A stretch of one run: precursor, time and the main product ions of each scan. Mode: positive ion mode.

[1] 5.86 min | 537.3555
strong (>30%): 497.274 154.982 316.675 394.675 330.183 465.182 458.075 499.260 408.841 201.075

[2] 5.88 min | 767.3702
strong (>30%): 468.140 343.177 358.163 224.141 403.196 177.084 357.207 191.103 402.994 577.802

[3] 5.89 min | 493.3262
strong (>30%): 348.113 353.103 211.065 199.087 215.089 381.186 55.909 383.700 190.136 433.269

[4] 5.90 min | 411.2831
strong (>30%): 156.037 240.129 281.134 169.044 393.259 188.026 269.136
medium (5-30%): 255.120 270.135 239.125

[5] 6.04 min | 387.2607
strong (>30%): 327.224 241.154 385.225 152.072 129.071 229.148 326.185 291.112 143.092 149.138

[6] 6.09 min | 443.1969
strong (>30%): 404.667 103.077 294.956 399.204 441.289 441.370 289.076 341.218 210.116 289.116

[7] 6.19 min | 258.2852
strong (>30%): 256.297 216.930 121.037 207.135 243.168 254.089 227.224 111.042 142.121 236.955

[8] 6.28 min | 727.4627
strong (>30%): 725.420 357.196 325.173 695.412 339.199 709.426 343.188 341.208 393.227 521.326

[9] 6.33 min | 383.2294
strong (>30%): 341.203 324.200 304.178 376.700 197.140 310.167 363.908 133.065 261.117 363.194

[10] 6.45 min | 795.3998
strong (>30%): 305.168 357.211 341.145 791.414 173.124 495.239 317.111 345.263 582.261 158.957

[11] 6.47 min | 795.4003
strong (>30%): 413.175 377.117 781.986 135.082 481.451 633.947 181.190 241.210 500.244 620.350

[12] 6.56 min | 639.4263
strong (>30%): 359.181 267.117 315.182 155.106 637.344 237.162 609.382 171.061 519.786 620.968

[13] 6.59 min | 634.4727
strong (>30%): 151.082 203.143 216.121 430.924 290.091 306.191 163.071 226.948 147.115 440.876

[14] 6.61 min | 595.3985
strong (>30%): 199.090 509.261 519.260 576.372 544.811 347.163 510.272 519.523 593.334 220.178

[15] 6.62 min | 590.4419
strong (>30%): 573.394 157.073 574.376 414.195 161.127 325.186 181.042 429.136 204.960 587.169

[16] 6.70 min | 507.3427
strong (>30%): 421.220 505.306 232.091 238.157 206.082 255.099 463.879 133.100 148.110 174.092

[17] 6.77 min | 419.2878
strong (>30%): 408.946 318.168 220.932 140.995 159.117 379.207 135.043 358.208 157.063 216.915

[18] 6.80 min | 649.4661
strong (>30%): 647.377 203.092 507.001 173.089 544.263 647.342 221.154 149.097 211.147 234.116

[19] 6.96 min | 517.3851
strong (>30%): 185.113 175.033 235.150 190.100 213.162 275.205 362.898 414.920 449.127 259.170

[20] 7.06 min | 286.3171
strong (>30%): 240.910 243.112 191.172 109.104 125.093 268.292 110.100 206.039 284.326 154.131

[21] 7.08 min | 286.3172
strong (>30%): 282.919 111.115 228.880 160.128 207.143 271.244 215.139 284.292 113.132 216.915

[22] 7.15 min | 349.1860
strong (>30%): 302.881 327.030 169.054 197.131 286.913 148.083 282.899 307.910 109.110 273.159

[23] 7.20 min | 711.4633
strong (>30%): 709.427 679.411 358.210 325.175 306.205 359.217 267.139 708.420 287.160 496.338

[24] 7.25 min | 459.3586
strong (>30%): 399.287 135.111 311.239
medium (5-30%): 185.134 400.285 159.074 387.084 212.154 332.153 339.243

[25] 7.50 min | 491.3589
strong (>30%): 489.311 249.091 448.886 411.163 239.177 445.040 488.305 140.960 380.903 187.072

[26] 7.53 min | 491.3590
strong (>30%): 359.200 265.139 452.982 459.265 489.796 393.218 399.805 111.048 349.251 288.922

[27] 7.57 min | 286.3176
strong (>30%): 284.331 220.929 264.210 223.121 109.060 253.065 189.133 99.851 278.856 232.918

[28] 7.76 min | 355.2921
strong (>30%): 280.897 258.931 296.219 353.328 159.962 131.085 196.180 213.205 214.906 238.941

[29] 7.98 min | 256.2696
strong (>30%): 196.077 190.089 231.054 133.100 241.272 169.974 213.924 131.119 135.050 178.984

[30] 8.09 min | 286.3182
strong (>30%): 252.021 64.968 218.039 141.161 149.133 229.163 268.296 176.014 211.141 115.976

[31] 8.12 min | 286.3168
strong (>30%): 220.932 274.140 284.297 226.936 268.292 284.173 129.026 214.923 237.911 268.201

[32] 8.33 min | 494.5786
strong (>30%): 288.922 226.955 270.317 452.812 298.130 181.045 137.055 299.158 310.886 183.003

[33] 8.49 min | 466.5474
strong (>30%): 308.089 126.027 224.043 329.229 452.258 326.850 352.879 430.909 231.048 109.062

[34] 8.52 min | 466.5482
strong (>30%): 403.147 464.517 376.839 351.236 395.858 233.091 349.168 352.688 323.183 242.279

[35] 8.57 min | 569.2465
strong (>30%): 226.954 160.993 299.189 399.220 294.946 435.161 471.445 566.337 431.838 446.764

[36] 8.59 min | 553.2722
strong (>30%): 551.317 487.119 377.230 545.747 216.930 119.085 297.090 344.828 462.273 517.371

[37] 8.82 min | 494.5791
strong (>30%): 226.949 288.920 481.768 369.231 242.296 274.819 356.911 133.084 284.182 492.548

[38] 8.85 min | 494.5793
strong (>30%): 288.920 424.892 242.279 167.070 168.003 433.912 226.949 270.314 271.306 291.935

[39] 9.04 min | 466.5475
strong (>30%): 173.066 194.936 370.192 397.286 291.093 354.302 245.979 408.045 214.253 443.514

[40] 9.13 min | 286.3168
strong (>30%): 284.297 220.930
medium (5-30%): 269.288 101.054 222.105 261.963 158.090 145.102 252.910 267.175

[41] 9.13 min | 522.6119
strong (>30%): 270.308 342.893 502.285 320.862 363.141 258.278 216.148 235.199 184.882 394.782

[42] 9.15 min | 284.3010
strong (>30%): 282.272 102.090 183.113 265.247 158.929 171.136 243.255 229.155 156.986 151.148

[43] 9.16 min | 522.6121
strong (>30%): 270.310 508.352 184.886 305.172 463.026 520.575 395.855 144.977 208.943 504.951

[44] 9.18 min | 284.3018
strong (>30%): 95.084 247.254 280.947 114.093 188.132 181.165 220.181 205.194 241.154 201.205

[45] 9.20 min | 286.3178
strong (>30%): 284.294
medium (5-30%): 268.296 135.045 242.074 220.934 158.957 219.930 247.902

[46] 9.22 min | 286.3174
strong (>30%): 284.295 108.042 111.117 240.238
medium (5-30%): 268.304 220.930 256.000 284.334 218.919 113.113

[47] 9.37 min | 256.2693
strong (>30%): 241.161 238.176 169.101 113.062 224.240 94.047 98.060

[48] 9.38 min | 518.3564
strong (>30%): 128.951 184.920 226.955 477.207 473.120 327.834 235.123 243.942 514.284 179.040

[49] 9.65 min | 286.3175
strong (>30%): 284.294 284.327 268.303 220.934 141.057 244.134 53.989 227.173 193.101

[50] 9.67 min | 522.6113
strong (>30%): 270.315 520.582 456.846 238.910 386.830 520.375 226.951 185.890 464.260 388.880

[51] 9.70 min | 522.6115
strong (>30%): 520.581 184.889 226.950 270.334 270.310 311.258
medium (5-30%): 247.899 479.265 287.069 388.844

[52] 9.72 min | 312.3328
strong (>30%): 209.035 127.093 253.268 310.139 241.854 243.854 277.210 227.999 292.888 153.090

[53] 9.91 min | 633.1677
strong (>30%): 226.950 430.907 362.925 631.423
medium (5-30%): 158.962 498.901 313.171 115.081 247.207 291.836

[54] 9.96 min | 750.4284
strong (>30%): 709.377 710.383
medium (5-30%): 711.375 226.949 329.242 747.498 746.845 728.444 690.369 505.272

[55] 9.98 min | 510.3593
strong (>30%): 508.580
medium (5-30%): 320.010 254.146 373.716 499.338 475.308 320.673 499.865 501.357 440.969

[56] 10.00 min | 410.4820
strong (>30%): 371.165 357.249 343.214 140.965 242.286 323.228 341.237 369.147 372.167 214.253

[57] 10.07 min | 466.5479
strong (>30%): 242.281 144.099 201.044 215.271 243.283 226.944 463.283 463.773 329.238 455.332

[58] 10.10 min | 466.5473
strong (>30%): 242.281 332.814 241.157 120.912 270.317 306.170 464.379 175.032
medium (5-30%): 453.786 461.399

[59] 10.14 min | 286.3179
strong (>30%): 284.293
medium (5-30%): 220.985 103.073 268.294 207.137 207.103 240.914 185.109 233.897 269.187

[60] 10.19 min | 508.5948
strong (>30%): 306.902 439.142 447.907 474.821 223.914 494.551 505.343 492.508 184.892 442.875

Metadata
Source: Cyanobacteria
MS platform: maXis
Study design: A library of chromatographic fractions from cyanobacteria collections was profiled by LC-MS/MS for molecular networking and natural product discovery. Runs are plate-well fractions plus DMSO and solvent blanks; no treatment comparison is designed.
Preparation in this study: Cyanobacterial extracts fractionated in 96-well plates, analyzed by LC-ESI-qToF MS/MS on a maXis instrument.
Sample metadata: method: LC-ESI-qToF MS/MS, maXis
Study: Cyanobacteria
